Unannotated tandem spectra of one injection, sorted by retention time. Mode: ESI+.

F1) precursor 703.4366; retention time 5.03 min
m/z (Th)	70.0698	86.1006	118.0897	136.0806	137.0832	169.1400	181.1024	183.1543	197.1363	199.1861	200.1891	211.1504	227.1828	231.1772	232.1807	249.1691	258.1159	275.1110	292.1378	293.1418	310.2200	390.2489	404.1580	405.2258	407.2773	421.1823	422.1863	441.3210	510.8158	518.3131	534.2711	619.3658	647.3591	648.3632	654.3908	683.4195
I(rel)	14.0	55.5	16.8	100.0	10.7	30.1	37.1	32.4	24.1	85.3	13.4	18.1	77.5	64.8	11.7	13.9	35.4	15.1	91.6	19.6	13.4	22.2	11.0	14.7	15.0	53.4	13.6	10.3	11.1	31.3	22.0	11.2	48.5	17.2	11.3	18.5

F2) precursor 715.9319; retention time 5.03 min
m/z (Th)	86.1001	101.0755	110.0751	159.0963	183.1546	188.0768	205.1033	206.1066	211.1511	216.1034	223.1626	242.1574	246.1313	251.1575	292.1377	293.1403	324.2381	347.1927	365.2036	366.2068	392.2393	393.2488	393.7506	402.1890	403.1782	420.2007	449.7935	450.2958	452.3000	461.3012	478.2908	479.2936	506.3372	575.3453	688.4348	689.4370
I(rel)	12.0	7.8	15.8	17.2	16.7	51.4	49.7	8.3	27.4	11.0	8.3	14.5	7.1	18.8	62.8	8.8	13.9	18.8	100.0	24.7	9.9	35.8	17.3	21.1	7.9	13.7	12.5	13.5	10.9	8.3	73.6	21.7	10.3	9.1	59.9	24.0

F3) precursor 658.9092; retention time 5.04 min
m/z (Th)	70.0695	84.0485	86.0996	101.0740	159.0973	166.0675	171.0814	183.1543	188.0771	205.1032	211.1513	216.1013	223.1630	234.1282	242.1571	246.1318	251.1594	252.1632	292.1366	308.2081	324.2357	336.2300	364.2465	365.2419	376.2083	402.1873	403.1758	421.2935	432.3091	452.2996	461.3010	506.3875	534.3824	546.3871	574.3865	575.3887
I(rel)	9.2	10.9	9.8	12.4	16.0	16.5	9.3	27.6	86.3	56.4	54.6	11.5	19.3	15.3	17.1	21.6	100.0	20.8	64.8	15.7	23.0	24.9	92.1	21.5	22.4	23.8	12.3	22.7	9.6	23.2	18.2	14.1	17.6	10.8	72.7	26.2

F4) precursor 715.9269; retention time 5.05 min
m/z (Th)	86.0995	110.0741	159.0956	183.1536	188.0751	189.0795	198.0919	205.1017	211.1498	216.1020	223.1595	242.1561	246.1296	251.1563	292.1362	293.1398	324.2350	347.1897	365.2013	366.2036	392.2383	393.2445	393.7464	402.1866	403.1827	420.1964	449.7874	450.2910	452.2966	461.2925	478.2879	479.2906	506.3319	575.3425	688.4283	689.4323
I(rel)	12.2	20.1	13.6	21.2	50.8	8.0	7.9	41.5	24.7	9.2	7.6	12.8	8.0	15.9	50.9	10.7	12.7	17.7	100.0	20.8	8.4	32.3	16.0	16.5	7.1	10.2	7.7	12.5	10.3	7.3	70.4	18.1	7.2	8.9	49.2	20.5

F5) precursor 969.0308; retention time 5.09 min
m/z (Th)	120.0844	136.0811	169.1378	173.1327	197.1326	201.1274	202.1304	217.1374	227.1081	245.1195	246.1245	296.2050	300.1977	301.2008	326.1778	340.1697	341.1903	342.1897	391.2432	409.2547	453.2534	455.2724	463.2663	475.2334	583.3367	584.3383	620.3524	622.3464	638.3656	761.4053	797.4152	827.4482	849.4229	949.0114	949.5109	950.0173
I(rel)	11.4	12.1	9.9	47.1	17.0	77.1	9.7	18.4	22.7	74.9	10.3	18.4	100.0	20.9	31.9	30.5	22.2	21.3	10.3	12.5	22.4	23.0	16.3	48.5	51.5	19.5	13.5	10.7	24.2	10.9	10.4	9.7	9.9	15.3	20.7	17.9

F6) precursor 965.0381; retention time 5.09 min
m/z (Th)	86.0992	136.0787	169.1369	173.1315	197.1333	201.1281	211.1481	217.1390	227.1080	231.1751	245.1190	246.1208	258.1149	296.2037	299.2135	300.1994	301.1999	326.1787	340.1683	341.1893	342.1891	441.3132	453.2574	455.2743	475.2350	583.3372	584.3398	638.3634	730.9699	731.4672	797.4277	827.4506	871.9783	872.4732	928.5087	929.0198
I(rel)	16.5	33.3	28.4	21.5	19.0	46.5	12.4	13.0	15.8	29.6	100.0	13.7	13.0	12.5	13.0	46.4	12.5	12.5	20.9	14.0	21.1	17.0	15.5	21.0	16.1	45.8	14.4	22.2	16.9	12.8	12.7	18.1	13.5	15.6	14.5	14.1

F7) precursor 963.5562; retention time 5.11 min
m/z (Th)	86.0998	120.0825	136.0789	169.1371	183.1531	197.1326	201.1276	211.1481	231.1752	245.1187	258.1140	292.1340	299.2139	300.1996	310.2203	421.1794	441.3175	455.2744	559.3381	583.3336	615.8840	730.9652	731.4659	797.4308	797.7645	798.4368	798.9383	799.4375	871.9711	872.4753	872.9716	921.5492	928.5148	929.0187	929.5200	930.0184
I(rel)	34.1	29.1	66.7	63.1	41.3	45.3	30.4	36.4	84.7	100.0	41.0	44.3	56.6	44.8	26.9	28.2	46.0	20.7	29.0	46.1	24.1	35.5	35.5	30.0	23.1	47.4	34.9	23.1	49.7	40.3	27.8	20.4	70.8	66.4	40.5	20.9

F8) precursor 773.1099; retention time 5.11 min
m/z (Th)	86.1000	120.0834	136.0796	150.0622	155.1209	169.1367	183.1173	197.1333	199.1128	200.1438	201.1443	217.1388	227.1078	228.1383	245.1331	249.1313	299.2133	326.1775	342.1867	343.1920	358.2199	368.2116	427.2772	455.2729	456.2784	467.2833	472.3010	475.2314	486.2801	537.3134	555.3389	583.3336	584.3376	620.3530	638.3656	639.3689
I(rel)	12.3	20.5	13.3	31.4	12.3	11.9	11.6	13.7	35.9	93.6	13.2	16.1	61.5	29.0	19.1	27.6	11.3	28.9	30.4	11.5	13.4	12.3	18.2	39.1	13.4	11.0	23.1	38.0	15.8	14.0	13.5	100.0	33.7	18.4	35.9	13.6

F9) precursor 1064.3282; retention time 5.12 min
m/z (Th)	120.0840	147.0801	173.1332	201.1275	244.1342	245.1363	278.1569	284.1650	296.1667	302.1773	324.1623	341.1888	342.1930	343.1934	395.2371	397.2513	488.2615	526.2802	673.3496
I(rel)	5.2	3.7	9.0	6.7	24.4	4.2	2.8	4.0	3.5	6.5	2.1	100.0	16.6	3.3	4.2	2.3	4.8	4.1	2.9

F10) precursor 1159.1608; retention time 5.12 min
m/z (Th)	199.1112	227.1077	228.1107	249.1316	308.2030	326.1774	327.1823	342.1885	409.2198	409.2513	455.2746	472.2995	475.2314	476.2334	477.2297	537.3162	555.3367	583.3357	584.3389	585.2852	603.2943	638.3656	682.4023	809.4376	810.4385	865.4936	866.4990	908.5078	933.5567	934.5630	1032.6302	1033.6307	1057.5579	1058.5641	1059.5603	1060.5643
I(rel)	9.2	40.6	5.1	7.6	6.7	38.1	6.4	9.1	4.1	4.8	11.1	5.0	100.0	25.2	7.8	4.6	4.6	41.3	13.6	5.8	9.5	16.0	4.1	8.3	4.8	13.2	5.8	8.5	7.1	4.1	16.3	10.6	62.8	31.1	14.5	4.7

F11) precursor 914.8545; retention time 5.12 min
m/z (Th)	120.0842	150.0618	197.1322	199.1118	226.1241	227.1072	249.1319	296.2038	326.1782	340.1683	341.1818	342.1897	425.2586	427.2767	453.2544	454.2558	455.2710	472.3010	475.2323	476.2355	486.2811	537.3109	540.2892	545.8096	555.3398	583.3354	584.3395	635.3646	636.3594	638.3613	639.3650	653.3755	654.3793	809.4359	834.4841	908.5089
I(rel)	14.1	16.5	15.6	23.3	26.2	70.8	27.0	21.4	52.1	43.9	14.7	27.8	12.5	13.4	58.1	13.6	32.6	15.0	100.0	25.8	12.6	16.1	15.8	16.5	15.0	93.9	35.6	24.0	16.5	37.6	13.1	83.6	32.7	17.9	14.6	16.9

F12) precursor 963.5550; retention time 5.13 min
m/z (Th)	70.0681	86.0997	120.0842	129.1049	136.0784	169.1367	181.0998	183.1534	197.1320	211.1479	230.1167	231.1743	245.1204	258.1136	292.1334	299.2130	341.1907	421.1789	441.3151	559.3365	583.3341	615.8815	730.9689	731.4699	797.0942	797.4302	798.4333	798.9373	871.9707	872.4730	872.9693	921.5563	928.5182	929.0142	929.5155	930.0192
I(rel)	25.9	41.1	38.9	20.3	100.0	68.7	19.8	53.0	56.5	37.4	18.6	73.6	27.3	27.3	41.9	54.2	20.9	27.0	38.2	28.2	33.4	26.5	32.7	37.9	24.2	31.4	38.6	44.0	48.0	42.8	23.2	18.5	59.6	55.9	38.6	23.9

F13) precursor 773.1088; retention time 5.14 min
m/z (Th)	70.0681	86.0993	120.0839	136.0778	150.0612	155.1201	169.1374	183.1164	183.1534	197.1314	199.1121	200.1434	201.1469	217.1373	227.1071	228.1386	245.1344	249.1305	299.2126	308.2016	326.1771	327.1767	342.1878	409.2506	455.2761	456.2777	467.2807	472.3046	475.2313	516.8184	537.3177	555.3422	583.3351	584.3356	638.3626	639.3658
I(rel)	15.5	12.2	24.0	18.2	25.0	18.3	11.5	15.5	11.5	14.0	28.5	100.0	14.2	13.5	64.7	30.3	21.2	30.2	11.9	13.6	27.0	12.2	35.8	13.9	31.5	12.3	19.8	21.2	41.3	13.5	16.7	15.9	87.5	38.7	43.1	20.3

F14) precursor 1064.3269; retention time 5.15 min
m/z (Th)	120.0837	147.0795	173.1323	195.1176	201.1274	244.1338	245.1350	284.1653	296.1664	302.1767	341.1886	342.1910	343.1936	367.2414	395.2380	397.2480	488.2590	526.2790	673.3533
I(rel)	3.3	3.5	10.8	2.7	6.3	26.2	4.1	4.0	2.5	5.1	100.0	19.3	3.0	2.4	5.2	2.5	4.5	5.7	3.9

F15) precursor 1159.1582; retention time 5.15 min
m/z (Th)	197.1339	199.1108	227.1067	228.1091	249.1309	308.1992	326.1771	338.1416	341.1867	342.1866	409.2107	409.2570	455.2738	472.2982	475.2306	476.2353	477.2288	537.3088	583.3331	584.3356	603.2881	638.3643	809.4355	834.4908	865.4927	866.4962	908.5054	933.5596	1032.6263	1033.6298	1057.5574	1058.5599	1059.5653	1060.5608	1151.7076	1156.6228
I(rel)	8.9	11.7	44.0	7.1	7.5	6.1	36.1	6.2	6.1	11.2	8.1	6.5	9.5	8.8	100.0	20.9	7.7	6.3	37.9	13.4	9.7	17.3	8.7	6.1	15.8	7.4	10.9	6.4	18.0	14.9	62.3	44.2	15.8	6.1	6.1	6.3

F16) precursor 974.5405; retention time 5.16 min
m/z (Th)	110.0737	120.0836	173.1315	201.1272	217.1362	219.1378	251.1556	295.1487	296.1629	323.1758	332.2241	341.1891	347.1892	365.1978	366.1980	392.1978	393.2045	395.2351	410.2108	450.2849	463.2721	478.2838	479.2885	491.2678	526.2736	622.3629	673.3494	794.4397	794.7784	795.1075	840.4974	841.4922	925.8513	969.5376	969.8700	970.1998
I(rel)	14.0	39.7	14.0	16.4	15.5	33.0	19.5	16.4	14.4	50.3	20.6	14.9	14.8	100.0	26.6	78.3	15.1	19.0	40.0	15.1	13.3	77.3	16.0	35.3	18.0	12.8	17.3	17.3	17.7	15.3	33.1	16.5	14.8	13.1	22.9	23.5

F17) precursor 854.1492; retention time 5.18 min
m/z (Th)	70.0685	86.0988	110.0737	120.0828	136.0793	147.0774	169.1388	173.1320	174.1328	183.1544	187.1460	195.1155	200.1438	201.1268	215.1430	217.1355	226.1219	226.1596	235.1224	244.1342	245.1316	251.1496	278.1555	284.1665	296.1665	300.1963	302.1773	341.1874	342.1893	345.1729	365.2054	367.2445	395.2425	397.2442	410.2227	526.2735
I(rel)	6.9	13.1	15.4	22.4	5.0	6.7	5.0	49.6	7.6	9.6	9.4	7.5	4.8	19.9	5.7	5.6	4.9	5.3	4.8	43.3	9.0	5.4	6.9	7.3	11.5	5.6	13.2	100.0	22.3	4.7	5.6	6.7	5.4	5.8	5.5	8.1

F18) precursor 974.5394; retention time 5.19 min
m/z (Th)	110.0739	120.0832	200.1401	201.1280	219.1376	226.1224	251.1551	295.1437	295.1804	296.1656	323.1750	347.1842	365.1988	366.1995	392.2003	393.2026	394.2091	395.2365	410.2097	478.2840	479.2880	491.2695	509.2785	526.2769	622.3569	673.3515	794.7763	795.1116	840.4985	841.4960	926.1853	926.5109	969.5266	969.8646	970.2032	970.5347
I(rel)	25.8	31.8	13.2	19.7	31.4	14.4	22.0	24.8	14.0	14.6	34.4	21.5	100.0	20.7	77.7	19.3	12.9	27.7	46.7	71.3	20.8	39.9	26.5	16.5	13.5	14.1	21.4	16.6	36.5	22.9	17.6	13.2	19.4	19.3	14.2	12.8

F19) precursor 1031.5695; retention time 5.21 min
m/z (Th)	70.0688	120.0841	136.0784	173.1317	197.1305	201.1270	202.1333	217.1367	227.1050	244.1333	245.1191	296.2010	300.1963	301.1996	323.1780	326.1762	340.1679	341.1843	342.1887	392.2010	395.2346	409.2502	410.2076	453.2517	455.2758	463.2650	475.2310	491.2691	532.2504	583.3346	584.3361	638.3622	706.3939	827.4368	908.4999	988.5452
I(rel)	12.8	12.8	18.7	46.2	18.0	87.6	11.3	19.4	22.5	14.1	37.0	20.1	100.0	21.6	17.4	17.7	23.2	29.2	21.9	18.2	10.6	11.1	15.7	19.0	15.0	27.5	19.7	15.5	10.6	45.5	21.6	24.7	11.9	11.9	11.2	12.1

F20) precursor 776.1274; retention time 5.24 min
m/z (Th)	70.0674	86.0990	120.0830	136.0776	169.1359	181.0991	183.1515	191.1208	192.1229	197.1309	199.1831	211.1465	219.1155	220.1185	227.1785	231.1736	232.1765	258.1120	261.1639	277.1590	287.1778	292.1324	324.2319	332.2013	333.2031	405.2191	421.1761	441.3125	445.2871	446.2884	495.2650	608.3503	609.3546	711.4017	712.4081	736.4131
I(rel)	5.9	31.3	22.0	22.2	11.6	8.3	13.2	44.5	5.7	7.4	8.9	13.8	87.8	11.8	8.3	47.9	5.5	13.2	5.8	5.5	6.0	19.9	5.9	100.0	19.7	9.1	16.7	8.6	29.2	8.8	7.4	9.6	5.9	10.6	6.0	8.9

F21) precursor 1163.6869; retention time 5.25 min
m/z (Th)	136.0778	191.1207	211.1471	219.1160	231.1744	258.1121	292.1331	324.2321	332.2014	333.2044	360.1963	405.2175	417.2898	421.1777	441.3123	442.3157	445.2866	446.2894	495.2673	534.2644	580.3567	608.3519	609.3539	736.4119	737.4134	752.3704	865.4555	866.4592	867.4636	898.5627	1048.1049	1048.6047	1094.6855	1151.7092	1152.7117	1163.6869
I(rel)	6.8	13.5	6.8	42.7	8.6	9.5	9.3	7.9	100.0	20.3	12.3	9.1	10.8	14.0	30.6	7.9	53.2	12.5	10.7	7.5	12.1	24.8	10.9	21.0	11.2	7.7	52.2	23.1	7.6	7.7	6.8	6.5	10.7	25.5	14.0	60.1

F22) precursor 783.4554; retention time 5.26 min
m/z (Th)	70.0678	86.0981	120.0825	136.0793	155.0842	183.1513	191.1204	192.1234	199.1847	211.1458	219.1156	220.1174	227.1764	231.1726	233.1697	287.1781	292.1340	304.2053	332.2004	333.2019	365.1953	374.2497	417.2890	421.1778	441.3120	445.2837	446.2992	741.9566	742.4583
I(rel)	8.3	25.8	32.9	15.4	7.1	19.3	46.4	8.1	9.6	16.5	100.0	14.9	8.2	46.7	6.6	8.8	17.2	6.3	77.0	13.3	7.9	11.1	9.0	10.4	10.7	21.7	8.2	12.4	13.6

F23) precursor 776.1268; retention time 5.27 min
m/z (Th)	70.0678	86.0990	101.0742	120.0822	136.0774	169.1361	181.1008	183.1511	191.1204	197.1302	199.1827	211.1486	219.1152	220.1176	227.1788	231.1737	232.1767	249.1620	258.1121	261.1632	292.1328	332.1999	333.2021	405.2177	417.2880	421.1794	441.3144	445.2867	446.2912	495.2689	608.3506	647.3476	654.3806	683.4093	711.4008	736.4089
I(rel)	12.6	30.2	7.2	31.4	20.0	18.2	9.4	20.9	42.0	11.3	11.6	14.5	88.1	10.7	10.1	56.2	9.1	7.9	15.6	7.5	19.3	100.0	25.1	9.0	7.4	15.6	8.9	28.7	6.9	7.1	14.3	6.4	7.1	6.4	13.8	6.5

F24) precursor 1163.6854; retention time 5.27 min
m/z (Th)	120.0828	136.0775	183.1516	191.1211	211.1467	219.1152	227.1794	231.1726	258.1143	292.1341	332.2012	333.2039	360.1971	361.1976	405.2189	417.2936	421.1761	441.3104	442.3147	445.2854	446.2878	580.3568	608.3518	609.3513	625.3758	736.4078	737.4104	742.4559	865.4540	866.4608	898.5597	1048.6067	1094.6925	1151.7002	1152.7087	1163.6831
I(rel)	15.6	15.3	9.9	15.8	14.0	59.3	11.8	12.7	9.8	24.5	100.0	29.1	43.6	10.9	11.3	13.8	21.1	39.9	12.5	68.8	17.3	10.9	21.4	16.4	8.9	21.1	11.7	10.4	52.9	32.8	9.1	10.9	10.9	33.5	17.8	54.8

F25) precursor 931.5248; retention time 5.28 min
m/z (Th)	70.0676	86.0982	120.0825	136.0779	143.1199	169.1366	171.1163	183.1521	197.1306	231.1725	233.1315	245.1153	258.1105	261.1270	292.1313	421.1764	441.3098	613.8113	614.3121	649.3278	649.8319	650.3311	711.4048	722.8637	723.3668	730.9605	734.3837	734.8852	779.4095	779.9059	780.4104	835.9466	836.4493	864.9603	921.5299	922.5352
I(rel)	28.2	43.2	25.8	50.1	95.1	55.0	50.7	24.1	40.4	100.0	61.0	33.1	25.5	58.3	39.4	32.0	45.5	45.4	25.5	79.6	76.0	25.2	25.9	65.6	25.5	29.3	33.7	31.5	52.7	46.5	25.9	51.6	31.7	22.8	30.6	23.3

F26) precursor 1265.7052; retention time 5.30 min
m/z (Th)	201.1263	245.1160	246.1186	296.2000	300.1956	308.2003	340.1655	342.1849	355.1638	373.1765	395.2687	409.2491	453.2515	455.2697	456.2740	463.2596	472.2945	537.3086	555.3350	583.3303	584.3321	609.3466	638.3565	639.3595	682.3979	707.3826	827.4376	828.4403	829.4437	864.4659	933.5497	968.0324	968.5327	1032.6201	1033.6227	1071.6007
I(rel)	5.3	100.0	10.2	5.7	11.3	4.8	11.4	9.0	6.8	5.9	4.7	6.8	6.7	16.2	5.1	5.8	6.4	6.1	5.3	55.7	17.6	4.7	16.3	6.1	5.2	6.2	45.4	18.3	5.4	5.3	7.1	5.2	7.0	18.6	10.1	6.4

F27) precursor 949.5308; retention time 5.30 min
m/z (Th)	120.0827	169.1356	173.1304	197.1297	201.1261	217.1352	226.1208	245.1160	246.1203	281.1289	296.1999	300.1941	308.2010	337.2272	340.1646	342.1850	355.1637	365.2250	395.2691	409.2470	427.2749	453.2493	455.2687	463.2597	472.2953	537.3068	555.3365	583.3300	584.3317	609.3460	638.3551	639.3615	707.3812	827.4367	828.4421	933.5480
I(rel)	6.5	5.3	6.3	6.2	16.4	7.1	8.6	100.0	11.7	5.1	8.2	23.2	5.3	6.8	17.8	14.1	7.1	8.1	5.2	6.5	6.3	13.1	17.4	9.1	9.6	6.2	5.0	39.9	13.7	7.2	14.2	5.3	5.0	21.4	10.9	8.1

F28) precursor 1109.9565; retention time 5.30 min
m/z (Th)	136.0784	169.1347	195.1145	197.1300	201.1257	217.1300	226.1203	263.1414	264.1426	296.1988	300.1954	308.1976	340.1653	341.1876	360.1957	361.1992	362.2034	365.2217	395.2668	409.2492	453.2525	459.2633	463.2617	537.3063	610.3577	638.3528	639.3567	707.3888	834.4812	933.5493	934.5583	968.5303	1032.6168	1033.6208	1034.6307	1071.5886
I(rel)	2.7	3.3	3.3	5.0	4.0	3.5	2.5	27.0	2.9	4.0	6.7	3.6	7.6	4.7	100.0	22.6	3.6	2.7	3.3	2.5	7.6	4.1	3.7	2.6	2.6	8.4	2.6	4.2	2.8	4.6	3.0	4.4	13.1	6.4	2.7	3.3

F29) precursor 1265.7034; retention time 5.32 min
m/z (Th)	201.1261	226.1197	245.1157	246.1180	296.1987	300.1949	308.2006	340.1636	342.1844	355.1636	356.1481	365.2213	373.1732	409.2475	453.2466	455.2690	463.2589	472.2965	555.3347	583.3287	584.3307	609.3473	620.3428	638.3555	639.3531	682.3985	707.3834	827.4369	828.4382	829.4372	933.5479	968.0319	968.5310	1032.6184	1033.6188	1071.5967
I(rel)	5.5	4.6	100.0	10.3	4.9	8.7	5.0	11.6	9.6	9.3	5.7	5.1	6.6	6.9	6.2	16.0	5.5	7.2	5.4	55.8	19.7	4.9	4.5	14.7	4.6	5.3	8.4	36.7	18.5	4.6	6.9	4.9	6.3	17.9	12.1	6.5

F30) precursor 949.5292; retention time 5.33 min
m/z (Th)	120.0819	173.1306	187.1453	197.1279	201.1253	219.1363	226.1189	245.1160	246.1189	281.1289	296.1997	300.1954	308.1986	337.2242	340.1667	342.1862	355.1606	365.2229	392.1984	395.2313	409.2455	410.2105	425.2548	427.2753	453.2484	455.2671	491.2622	537.3094	555.3351	583.3281	584.3311	609.3474	638.3568	827.4352	828.4374	933.5444
I(rel)	17.4	21.5	9.3	8.7	33.7	12.5	17.0	100.0	11.3	7.0	10.7	30.6	9.2	10.7	19.7	18.6	7.8	7.5	19.3	8.2	8.4	9.7	8.2	9.2	18.3	21.2	11.1	7.4	8.5	47.3	13.0	9.8	18.3	18.9	14.4	7.1

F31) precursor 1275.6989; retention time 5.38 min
m/z (Th)	197.1289	199.1104	226.1208	227.1052	228.1080	245.1147	249.1308	263.1425	296.2038	298.1822	308.1986	326.1729	327.1711	340.1632	342.1899	395.2631	409.2480	455.2696	456.2704	475.2228	476.2287	583.3286	584.3300	603.2881	638.3575	639.3430	809.4329	834.4881	871.4767	933.5439	977.5945	1032.6239	1033.6088	1057.5486	1058.5487	1059.5599
I(rel)	8.8	12.5	10.3	41.3	8.8	8.8	9.7	10.1	10.1	10.1	11.7	27.7	9.9	10.7	16.5	9.4	17.0	13.7	8.7	100.0	21.2	68.9	29.2	9.0	21.6	10.1	9.0	10.0	14.3	10.5	8.8	20.2	16.2	33.0	19.8	10.6

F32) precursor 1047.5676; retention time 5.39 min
m/z (Th)	120.0816	187.1459	199.1094	212.1051	226.1214	227.1030	249.1249	281.1258	296.1993	299.1388	326.1721	327.1575	337.2257	340.1642	342.1858	365.2202	378.2042	394.2101	395.2710	408.2170	453.2479	455.2654	475.2267	476.2311	583.3243	584.3284	609.3431	638.3550	639.3657	776.4421	809.4278	864.4606	908.4946	933.5535	1032.6211	1033.6174
I(rel)	34.1	21.3	23.6	16.5	28.0	64.3	20.4	16.9	24.3	17.7	49.7	17.8	25.5	34.3	20.9	39.0	16.3	18.6	16.0	26.2	37.5	24.4	100.0	33.6	88.2	29.5	36.0	43.6	16.6	19.1	16.3	26.8	17.7	21.7	33.0	25.6

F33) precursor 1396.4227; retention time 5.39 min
m/z (Th)	199.1091	217.1345	227.1026	326.1730	340.1613	342.1851	365.2231	395.2699	408.2155	409.2399	453.2493	455.2685	475.2242	476.2297	477.2269	583.3276	584.3316	603.2773	609.3385	620.3479	638.3553	639.3519	682.3916	809.4203	864.4679	908.4943	933.5468	1032.6154	1033.6166	1034.6188	1040.0483	1049.5615	1057.5435	1058.5496	1059.5498	1228.6781
I(rel)	8.6	5.7	26.4	32.3	9.3	9.0	7.1	6.6	9.0	5.9	11.0	13.5	100.0	21.7	8.1	56.8	24.4	5.9	7.6	7.7	25.2	8.8	6.7	6.3	6.0	15.1	8.0	32.5	15.6	6.8	5.8	6.0	46.3	31.2	15.6	6.5

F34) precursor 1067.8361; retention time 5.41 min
m/z (Th)	120.0827	169.1339	197.1301	201.1245	226.1206	227.1053	296.1982	300.1945	326.1747	340.1637	342.1828	365.2204	393.1827	425.2550	453.2484	455.2675	463.2594	514.2380	537.3067	583.3270	584.3265	609.3408	638.3527	639.3599	707.3772	718.3541	809.4219	834.4722	908.4935	933.5479	934.5437	968.0297	968.5239	969.0309	1032.6111	1033.6171
I(rel)	23.5	21.9	28.4	52.4	35.4	41.5	28.3	100.0	55.0	72.4	22.8	26.9	22.6	20.6	61.1	34.8	34.0	25.8	27.8	83.5	35.6	25.3	64.2	22.5	31.6	26.2	26.2	25.4	33.0	47.3	30.3	43.4	37.0	26.4	97.1	56.2

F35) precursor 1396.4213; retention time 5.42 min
m/z (Th)	199.1069	227.1068	249.1285	296.1986	300.1992	308.2003	326.1721	327.1747	340.1628	342.1837	365.2210	395.2683	409.2473	425.2512	444.2313	453.2500	455.2652	475.2266	476.2289	477.2264	583.3251	584.3311	603.2856	609.3435	610.3503	638.3521	639.3575	809.4291	865.4779	933.5551	934.5573	1032.6107	1033.6173	1057.5441	1058.5474	1059.5431
I(rel)	11.2	39.3	10.3	13.3	9.2	12.7	24.6	9.8	22.3	11.9	9.6	12.9	8.9	9.6	8.3	12.7	13.9	100.0	20.2	9.2	71.1	26.3	14.9	8.6	8.8	31.2	10.1	8.8	9.5	17.1	8.1	27.1	19.2	45.6	30.8	12.3

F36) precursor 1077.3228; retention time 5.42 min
m/z (Th)	120.0840	136.0765	169.1340	173.1299	183.1505	197.1310	201.1246	212.1045	217.1367	226.1203	227.1048	245.1280	296.1998	299.1380	300.1931	326.1713	337.2251	340.1629	341.1805	365.2207	453.2469	455.2628	463.2610	583.3286	609.3419	638.3586	661.8300	662.3273	662.8274	707.3785	790.7491	791.0811	864.4571	933.5458	968.5326	1032.6158
I(rel)	23.8	19.8	20.6	23.4	21.6	18.2	52.0	12.1	16.7	28.7	12.9	12.3	26.9	13.5	100.0	14.9	13.8	46.8	18.5	15.1	29.1	15.9	19.5	22.5	14.1	23.4	27.9	24.5	22.4	15.1	15.3	21.3	15.9	14.5	15.1	12.7

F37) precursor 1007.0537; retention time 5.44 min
m/z (Th)	150.0596	197.1311	199.1097	201.1248	226.1209	227.1039	249.1283	296.1990	300.1930	326.1735	337.2266	340.1633	342.1823	365.2201	409.2443	453.2487	455.2688	463.2570	472.2953	475.2244	476.2278	537.3059	583.3265	584.3299	609.3390	638.3547	639.3544	707.3798	809.4208	810.4255	834.4749	908.4918	933.5406	968.0266	968.5287	969.0287
I(rel)	16.9	15.5	21.4	41.5	20.2	71.4	23.5	19.2	56.5	46.3	13.0	55.0	26.1	18.9	14.8	31.4	30.8	26.6	14.2	100.0	21.6	17.3	96.2	31.5	17.9	43.2	13.7	16.7	22.3	13.2	15.6	22.7	22.7	17.0	20.0	14.6

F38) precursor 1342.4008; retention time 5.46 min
m/z (Th)	199.1082	201.1242	227.1027	249.1271	296.1988	300.1928	308.1987	326.1726	340.1636	342.1825	409.2448	453.2484	455.2691	463.2566	472.2923	475.2236	476.2267	477.2229	537.3040	555.3321	583.3265	584.3299	603.2818	609.3445	638.3518	639.3582	707.3778	933.5481	968.0281	1032.6138	1033.6127	1034.6204	1057.5422	1058.5432	1059.5496	1071.5946
I(rel)	10.8	9.2	38.4	9.3	9.0	11.7	7.0	33.0	11.5	11.2	12.0	10.5	18.4	10.1	8.1	100.0	22.3	7.2	8.7	7.4	66.9	25.3	8.8	8.9	31.5	9.5	9.5	7.1	7.1	24.0	13.2	7.3	37.7	23.9	7.8	9.2

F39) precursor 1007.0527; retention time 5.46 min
m/z (Th)	120.0818	150.0594	173.1318	199.1091	201.1248	226.1182	227.1036	249.1281	296.1980	300.1924	326.1727	340.1630	342.1814	365.2208	409.2499	425.2574	453.2489	455.2645	463.2555	475.2221	476.2220	537.3068	583.3250	584.3262	609.3421	638.3517	639.3534	707.3773	809.4233	834.4697	908.4948	933.5411	934.5464	968.0228	968.5212	969.0209
I(rel)	12.7	18.4	21.1	12.7	26.8	14.0	58.6	18.8	12.8	48.1	41.5	56.5	22.7	22.1	13.0	11.8	34.2	27.8	24.2	100.0	17.7	15.0	77.6	23.0	15.4	36.9	15.7	21.0	16.2	13.7	16.9	17.8	12.0	14.3	16.8	12.7

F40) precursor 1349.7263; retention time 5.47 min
m/z (Th)	120.0822	197.1319	199.1089	201.1261	211.1452	227.1041	296.1956	300.1923	308.1995	326.1694	327.1718	340.1635	342.1824	453.2500	455.2683	457.2690	463.2596	475.2223	476.2262	477.2215	583.3274	584.3339	603.2818	638.3503	707.3827	933.5417	968.0224	968.5264	969.0230	1032.6106	1033.6233	1056.0717	1056.5756	1057.5510	1058.5475	1072.5808
I(rel)	8.5	9.5	8.6	17.5	8.4	30.7	9.1	19.3	7.9	40.1	9.9	18.0	9.2	8.4	14.0	20.3	19.0	100.0	25.8	10.3	57.9	16.0	8.6	20.0	15.5	10.7	12.4	9.5	11.9	17.3	10.3	10.5	14.5	36.5	16.7	8.5

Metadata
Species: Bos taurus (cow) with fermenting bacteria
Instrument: maXis
Run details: method: C18 reverse phase, positive ESI, maXis Impact; extract: ethanol-water (19:1); material: yogurt; brand: Sun Valley Dairy
Dataset: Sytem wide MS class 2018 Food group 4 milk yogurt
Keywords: yogurt, milk, food, GFOP
